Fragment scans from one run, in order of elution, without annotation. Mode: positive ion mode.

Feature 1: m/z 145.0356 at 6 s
[56.965, 38];[84.960, 999];
[97.008, 34];[99.044, 78];
[102.971, 264];[120.981, 131];
[121.966, 53];[122.020, 485]

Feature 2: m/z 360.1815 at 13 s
[96.922, 147];[98.919, 142];
[164.921, 999];[166.917, 150];
[177.062, 320];[191.041, 83];
[191.077, 896];[192.081, 132];
[224.877, 265];[232.909, 92]

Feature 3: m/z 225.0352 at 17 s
[62.982, 38];[96.922, 102];
[98.919, 121];[104.993, 999];
[116.993, 176];[135.003, 70]

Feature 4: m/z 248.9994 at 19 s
[80.948, 168];[118.086, 999];
[132.077, 60];[191.041, 227];
[191.077, 133]

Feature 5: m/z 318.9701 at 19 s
[80.948, 909];[118.087, 42];
[135.003, 31];[138.907, 237];
[154.970, 57];[200.975, 37];
[203.016, 99];[203.053, 999];
[204.057, 38];[212.973, 48]

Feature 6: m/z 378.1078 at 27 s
[135.003, 329];[136.048, 357];
[160.076, 296];[186.081, 552];
[204.091, 999];[228.092, 492];
[230.071, 376];[246.101, 252];
[248.081, 357];[272.081, 763]

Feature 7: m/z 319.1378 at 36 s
[85.029, 42];[115.037, 57];
[115.075, 45];[140.069, 209];
[224.001, 39];[227.090, 999];
[228.094, 52];[231.111, 46];
[302.160, 36];[319.137, 806]

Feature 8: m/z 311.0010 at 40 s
[136.076, 120];[164.986, 487];
[182.082, 107];[182.997, 999];
[185.013, 381];[203.024, 96];
[264.970, 351];[288.931, 85];
[288.970, 242];[306.978, 85]

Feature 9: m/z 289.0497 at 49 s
[84.960, 42];[174.023, 44];
[192.034, 115];[215.050, 61];
[217.066, 186];[235.076, 90];
[243.044, 58];[261.055, 999];
[262.059, 49];[279.066, 359]

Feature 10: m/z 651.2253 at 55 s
[188.071, 147];[217.065, 90];
[243.044, 68];[261.055, 999];
[279.065, 361];[316.061, 88];
[402.114, 73];[430.109, 137];
[447.135, 658];[448.136, 81]

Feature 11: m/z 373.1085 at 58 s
[56.966, 50];[174.023, 54];
[192.034, 99];[215.050, 66];
[217.066, 175];[235.076, 98];
[243.045, 58];[261.055, 999];
[262.059, 45];[279.066, 350]

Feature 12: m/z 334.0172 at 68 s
[147.113, 120];[178.018, 181];
[180.034, 186];[196.028, 201];
[198.044, 141];[206.013, 182];
[224.024, 989];[242.035, 158];
[287.985, 999];[305.995, 392]

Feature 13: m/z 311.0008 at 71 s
[178.017, 185];[180.033, 194];
[196.029, 183];[198.045, 186];
[206.013, 210];[224.024, 983];
[225.027, 37];[242.034, 239];
[287.985, 999];[305.995, 435]

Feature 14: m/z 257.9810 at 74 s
[62.982, 363];[84.960, 229];
[104.107, 112];[125.936, 130];
[140.068, 999];[141.073, 70];
[194.019, 515];[234.954, 229];
[239.297, 64];[257.981, 233]

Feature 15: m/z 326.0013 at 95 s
[173.174, 45];[205.018, 198];
[223.028, 999];[223.048, 59];
[241.038, 435];[247.119, 247];
[274.905, 95];[298.938, 52];
[302.985, 377];[320.996, 195]

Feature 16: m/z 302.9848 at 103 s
[84.960, 56];[205.017, 213];
[213.941, 42];[223.028, 999];
[224.032, 61];[241.039, 452];
[302.985, 410]

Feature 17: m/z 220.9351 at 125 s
[90.977, 999];[147.044, 145];
[158.060, 42];[161.097, 31];
[174.055, 208];[174.986, 45];
[198.001, 33]

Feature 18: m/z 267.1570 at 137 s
[52.956, 52];[69.071, 61];
[81.070, 63];[109.102, 58];
[112.154, 57];[149.182, 53];
[160.974, 54];[194.840, 54];
[220.906, 125];[267.156, 999]

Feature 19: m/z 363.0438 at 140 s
[84.960, 72];[180.044, 54];
[186.053, 143];[208.040, 241];
[226.050, 149];[317.035, 63];
[335.049, 322];[353.060, 999];
[354.063, 57];[363.044, 499]

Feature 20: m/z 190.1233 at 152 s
[84.960, 68];[105.963, 157];
[116.967, 249];[139.982, 318];
[144.044, 233];[148.076, 150];
[167.977, 649];[174.092, 898];
[175.095, 342];[190.123, 999]

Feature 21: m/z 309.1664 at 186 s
[52.952, 59];[54.076, 59];
[59.050, 108];[84.081, 78];
[128.083, 67];[199.845, 71];
[286.925, 73];[309.167, 999]

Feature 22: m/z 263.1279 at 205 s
[55.018, 161];[91.054, 295];
[93.070, 541];[111.081, 415];
[125.060, 392];[127.076, 398];
[137.060, 253];[139.075, 999];
[217.122, 349];[263.124, 504]

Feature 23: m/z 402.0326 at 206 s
[191.144, 43];[299.059, 163];
[317.070, 109];[361.006, 203];
[379.017, 999];[380.020, 74];
[397.028, 94]

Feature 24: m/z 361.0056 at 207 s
[75.959, 50];[213.006, 71];
[265.084, 999];[299.059, 435];
[317.072, 320];[361.006, 269]

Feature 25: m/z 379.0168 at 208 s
[84.887, 48];[110.982, 51];
[299.058, 110];[317.069, 92];
[361.006, 85];[379.017, 999]

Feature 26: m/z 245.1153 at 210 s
[56.965, 138];[84.960, 150];
[107.050, 40];[134.069, 62];
[170.060, 754];[193.075, 41];
[199.064, 59];[217.076, 193];
[235.085, 116];[245.116, 999]

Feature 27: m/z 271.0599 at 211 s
[84.960, 121];[137.060, 43];
[192.911, 132];[207.139, 47];
[210.922, 48];[220.906, 85];
[235.134, 165];[248.902, 49];
[253.144, 559];[271.061, 999]

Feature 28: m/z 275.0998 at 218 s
[84.960, 56];[99.987, 14];
[139.048, 167];[210.951, 132];
[212.951, 10];[228.961, 61];
[232.929, 49];[243.099, 14];
[250.940, 23];[275.100, 999]

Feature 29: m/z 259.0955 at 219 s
[121.065, 290];[137.060, 86];
[140.069, 18];[149.060, 604];
[150.063, 25];[165.055, 133];
[192.981, 22];[213.093, 27];
[213.971, 22];[259.094, 999]

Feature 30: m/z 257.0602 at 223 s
[56.965, 77];[84.960, 42];
[140.068, 502];[193.018, 72];
[193.158, 63];[211.028, 999];
[221.154, 41];[229.039, 445];
[232.929, 99];[250.939, 84]
